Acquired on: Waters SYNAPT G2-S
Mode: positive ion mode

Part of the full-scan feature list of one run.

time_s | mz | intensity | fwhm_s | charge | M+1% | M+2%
538 | 447.198 | 4.6e3 | 38 | 1 | 29 | -
538 | 354.284 | 3.7e3 | 5 | - | - | -
540 | 284.330 | 6.6e3 | 4 | - | - | -
542 | 463.170 | 7.6e3 | 51 | - | - | -
542 | 430.887 | 5.6e3 | 3 | - | - | -
542 | 432.885 | 3.9e3 | 4 | - | - | -
543 | 467.166 | 4.7e3 | 67 | - | - | -
544 | 241.177 | 9.3e4 | 4 | 1 | 10 | -
546 | 326.377 | 6.1e3 | 5 | - | - | -
546 | 406.172 | 4.6e3 | 48 | 1 | 24 | -
547 | 465.170 | 1.2e4 | 69 | 1 | 22 | -
548 | 200.201 | 9.0e3 | 5 | - | - | -
551 | 327.077 | 8.0e3 | 4 | - | - | -
555 | 399.357 | 1.2e4 | 5 | 1 | 22 | -
555 | 296.294 | 1.0e4 | 5 | 1 | 21 | -
555 | 437.312 | 9.3e3 | 5 | 1 | 25 | -
555 | 421.339 | 6.8e3 | 5 | - | - | -
557 | 289.153 | 3.2e4 | 5 | - | - | -
557 | 430.388 | 8.1e3 | 5 | - | - | -
557 | 267.171 | 7.0e3 | 5 | - | - | -
558 | 235.169 | 1.4e4 | 6 | 1 | 17 | -
559 | 161.096 | 1.8e4 | 4 | 1 | 11 | -
559 | 249.185 | 1.1e4 | 4 | 1 | 18 | -
559 | 219.173 | 5.6e3 | 4 | - | - | -
559 | 204.138 | 4.0e3 | 4 | - | - | -
559 | 163.112 | 3.5e3 | 4 | - | - | -
560 | 313.162 | 3.7e3 | 4 | - | - | -
561 | 699.908 | 3.5e3 | 6 | 2 | 78 | -
562 | 655.881 | 5.3e3 | 7 | 2 | 78 | -
562 | 677.894 | 4.1e3 | 5 | 2 | 89 | -
562 | 653.403 | 3.5e3 | 7 | 2 | 68 | -
563 | 611.855 | 5.3e3 | 6 | 2 | 65 | -
563 | 633.868 | 5.1e3 | 6 | 2 | 79 | -
563 | 631.391 | 3.7e3 | 6 | 2 | 70 | -
563 | 257.211 | 3.3e3 | 5 | - | - | -
563 | 609.379 | 3.3e3 | 6 | 2 | 73 | -
564 | 589.843 | 4.8e3 | 6 | 2 | 70 | -
564 | 567.830 | 3.7e3 | 7 | 2 | 63 | -
566 | 355.223 | 6.2e3 | 5 | - | - | -
566 | 377.205 | 5.9e3 | 5 | - | - | -
